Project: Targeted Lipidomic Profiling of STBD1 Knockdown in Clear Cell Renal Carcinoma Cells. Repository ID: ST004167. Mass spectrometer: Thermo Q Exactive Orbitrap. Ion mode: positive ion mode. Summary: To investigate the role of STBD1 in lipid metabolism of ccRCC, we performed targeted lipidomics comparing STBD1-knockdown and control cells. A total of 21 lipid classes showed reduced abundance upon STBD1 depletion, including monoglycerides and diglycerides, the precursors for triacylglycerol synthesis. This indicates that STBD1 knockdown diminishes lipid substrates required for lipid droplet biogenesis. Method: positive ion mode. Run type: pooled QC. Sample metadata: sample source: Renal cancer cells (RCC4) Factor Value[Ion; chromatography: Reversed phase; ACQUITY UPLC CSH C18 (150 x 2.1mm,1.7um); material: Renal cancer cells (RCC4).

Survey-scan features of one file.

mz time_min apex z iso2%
712.646 14.83 4.5e4 - -
636.667 14.86 2.7e5 1 -
658.648 14.86 1.4e5 - -
732.686 14.86 5.6e4 - -
710.703 14.86 4.8e4 - -
858.696 14.91 2.3e5 1 17
882.735 14.91 1.4e5 1 -
903.663 14.91 8.3e4 - -
740.714 14.91 7.8e4 - -
880.679 14.91 6.9e4 1 -
887.691 14.91 6.6e4 1 -
902.659 14.91 5.9e4 - -
678.677 14.94 4.5e5 1 -
660.666 14.94 4.2e5 1 12
1068.314 14.94 1.5e5 1 88
616.652 14.94 9.4e4 1 -
692.599 14.94 6.5e4 - -
716.633 14.94 5.4e4 - -
743.618 14.94 4.1e4 1 -
847.665 14.97 2.7e5 1 15
842.710 14.97 2.0e5 1 -
863.639 14.97 7.3e4 1 -
515.022 14.97 3.9e4 - -
473.266 15.00 4.0e4 - -
1054.048 15.02 5.7e4 - -
865.689 15.02 4.0e4 - -
527.528 15.05 1.5e5 2 -
1129.422 15.08 4.4e5 1 53
1128.421 15.08 3.6e5 - -
1111.290 15.08 2.2e5 1 -
429.088 15.08 1.9e5 - -
445.120 15.08 1.6e5 - -
294.952 15.08 1.5e5 1 -
984.797 15.08 9.9e4 - -
239.225 15.08 7.8e4 - -
218.920 15.08 7.6e4 - -
873.679 15.08 7.5e4 1 -
1010.816 15.08 5.8e4 - -
245.138 15.08 5.6e4 - -
764.676 15.08 5.5e4 - -
